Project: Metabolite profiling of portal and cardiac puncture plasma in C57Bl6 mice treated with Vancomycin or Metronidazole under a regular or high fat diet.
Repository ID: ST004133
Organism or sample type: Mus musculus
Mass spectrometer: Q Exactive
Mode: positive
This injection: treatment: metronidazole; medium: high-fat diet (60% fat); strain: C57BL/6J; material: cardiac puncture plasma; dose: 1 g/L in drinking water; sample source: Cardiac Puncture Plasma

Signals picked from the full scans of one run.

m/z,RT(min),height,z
107.085,1.81,5.1e5,-
611.244,1.81,4.9e5,-
369.186,1.81,3.2e5,-
448.252,1.81,2.8e5,-
357.142,1.81,2.5e5,-
282.168,1.81,2.4e5,-
132.530,1.81,2.3e5,-
302.194,1.81,2.2e5,-
111.080,1.81,2.2e5,-
246.176,1.81,2.1e5,-
135.080,1.81,2.6e6,1
460.266,1.81,2.5e6,-
223.131,1.81,2.4e6,1
437.190,1.81,1.9e6,1
422.235,1.81,1.8e6,1
269.127,1.81,1.3e6,-
278.194,1.81,1.2e6,-
281.172,1.81,7.3e5,-
453.164,1.81,5.3e5,-
175.095,1.81,4.9e5,-
133.064,1.81,3.1e5,-
256.225,1.81,2.7e5,-
522.324,1.81,2.4e5,-
263.126,1.81,2.2e5,-
391.193,1.81,2.1e5,-
408.256,1.81,1.8e5,-
225.147,1.82,8.3e5,-
397.198,1.82,8.1e5,1
283.150,1.82,8.1e5,-
111.020,1.82,4.6e5,-
262.199,1.82,3.8e5,-
191.142,1.82,3.8e5,-
300.186,1.82,2.8e5,-
186.980,1.82,2.5e5,-
219.136,1.82,2.2e5,-
245.173,1.82,1.5e6,-
157.085,1.82,1.2e6,-
218.137,1.82,1.1e6,-
227.163,1.82,8.5e5,-
209.152,1.82,8.4e5,-
260.184,1.82,5.5e5,-
427.191,1.82,4.3e5,-
131.533,1.82,4.2e5,-
322.183,1.82,3.6e5,-
73.544,1.82,2.7e5,-
218.116,1.82,2.6e5,-
90.014,1.82,2.0e5,-
285.092,1.83,1.0e6,-
282.140,1.83,7.2e5,-
193.121,1.83,5.3e5,-
270.168,1.83,4.8e5,-
163.074,1.83,4.5e5,-
254.210,1.83,2.8e5,-
285.121,1.83,2.6e5,-
392.298,1.83,2.3e5,-
356.210,1.83,2.0e6,1
208.168,1.83,9.1e5,-
211.132,1.83,8.5e5,-
445.240,1.83,5.0e5,-
462.275,1.83,5.0e5,-
275.256,1.83,3.7e5,-
173.131,1.83,3.5e5,-
249.147,1.83,3.0e5,-
547.344,1.83,2.8e5,-
612.248,1.83,2.2e5,-
254.145,1.83,2.1e5,-
264.179,1.83,2.9e6,1
286.163,1.83,1.3e6,-
408.220,1.83,1.1e6,1
198.184,1.83,1.0e6,-
151.074,1.83,8.3e5,-
529.334,1.83,6.2e5,1
193.158,1.83,2.4e5,-
387.189,1.84,1.5e6,1
267.157,1.84,9.0e5,-
78.802,1.84,7.3e5,-
143.069,1.84,3.3e5,-
211.168,1.84,2.8e5,-
295.149,1.84,1.7e6,1
373.183,1.84,1.1e6,1
288.179,1.84,7.0e5,-
480.277,1.84,4.9e5,-
411.235,1.84,2.8e5,-
413.175,1.84,2.5e5,-
231.157,1.85,1.9e6,1
331.209,1.85,7.7e5,-
453.164,1.85,6.4e5,-
248.184,1.85,6.4e5,-
394.204,1.85,6.1e5,-
371.180,1.85,5.1e5,-
361.219,1.85,4.6e5,-
231.148,1.85,3.7e5,-
243.058,1.85,3.6e5,-
209.176,1.85,3.6e5,-
515.318,1.85,2.9e5,-
195.137,1.85,2.4e5,-
279.193,1.85,2.3e5,-
273.147,1.85,2.1e5,-
263.126,1.85,2.0e5,-
313.198,1.85,2.0e6,1
242.137,1.85,1.2e6,-
317.193,1.85,5.4e5,-
151.111,1.85,4.1e5,-
157.121,1.85,4.1e5,-
261.147,1.85,3.5e5,-
392.370,1.85,2.7e5,-
556.525,1.85,2.6e5,-
240.085,1.85,2.3e5,-
293.172,1.85,2.3e5,-
326.119,1.85,2.1e5,-
640.047,1.85,2.1e5,-
240.129,1.85,2.0e5,-
299.183,1.86,1.3e6,-
209.116,1.86,1.0e6,-
176.070,1.86,6.5e5,-
378.355,1.86,5.5e5,-
431.312,1.86,3.5e5,-
336.235,1.86,3.0e6,1
341.191,1.86,1.9e6,1
144.981,1.86,1.3e6,-
478.194,1.86,1.0e6,1
188.127,1.86,1.0e6,-
359.167,1.86,5.1e5,-
129.054,1.86,4.4e5,-
251.126,1.86,4.0e5,-
207.100,1.86,3.7e5,-
429.282,1.86,3.2e5,-
277.141,1.86,2.1e5,-
154.093,1.86,1.9e5,-
253.142,1.87,1.4e6,-
197.116,1.87,1.1e6,-
192.137,1.87,6.9e5,-
179.106,1.87,5.7e5,-
255.120,1.87,5.5e5,-
139.111,1.87,4.7e5,-
380.188,1.87,4.1e5,-
519.313,1.87,3.4e5,-
420.220,1.87,2.5e5,-
237.183,1.87,2.4e5,-
147.064,1.87,2.2e5,-
243.140,1.87,2.0e5,-
268.161,1.87,1.8e5,-
374.140,1.87,1.7e6,1
364.339,1.87,1.0e6,1
239.126,1.87,1.0e6,-
364.266,1.87,7.6e5,1
310.059,1.87,7.0e5,-
250.163,1.87,6.2e5,-
442.202,1.87,4.6e5,-
214.106,1.87,4.2e5,-
111.043,1.87,4.0e5,-
217.142,1.87,2.9e5,-
75.176,1.87,2.7e5,-
356.130,1.87,2.4e5,-
196.125,1.87,2.3e5,-
212.148,1.87,2.0e5,-
416.233,1.87,1.9e5,-
447.292,1.87,1.8e5,-
383.202,1.87,1.7e5,-
345.151,1.87,4.1e5,-
219.100,1.87,3.7e5,-
277.119,1.87,2.3e5,-
391.266,1.87,2.1e5,-
304.209,1.88,1.1e6,1
205.121,1.88,6.0e5,-
211.095,1.88,4.2e5,-
251.162,1.88,3.8e5,-
323.083,1.88,3.2e5,-
115.038,1.88,2.7e5,-
272.147,1.88,2.6e5,-
433.276,1.88,2.0e5,-
187.125,1.88,1.9e5,-
279.017,1.88,1.9e6,-
155.106,1.88,1.1e6,-
244.153,1.88,8.9e5,-
190.106,1.88,8.4e5,-
501.303,1.88,8.1e5,1
149.059,1.88,5.5e5,-
282.028,1.88,5.0e5,-
347.313,1.88,3.6e5,-
536.340,1.88,3.4e5,-
191.163,1.88,3.3e5,-
95.049,1.88,2.8e5,-
83.084,1.88,2.5e5,-
237.991,1.88,2.3e5,-
332.240,1.88,2.2e5,-
452.245,1.88,1.9e5,-
160.011,1.88,1.8e5,-
141.054,1.89,1.9e6,-
113.059,1.89,1.2e6,-
256.116,1.89,1.0e6,1
350.324,1.89,1.0e6,1
354.334,1.89,7.2e5,-
224.090,1.89,6.6e5,-
243.194,1.89,6.1e5,-
71.794,1.89,5.8e5,-
483.292,1.89,4.2e5,-
181.085,1.89,4.1e5,-
333.297,1.89,4.0e5,-
220.059,1.89,3.7e5,-
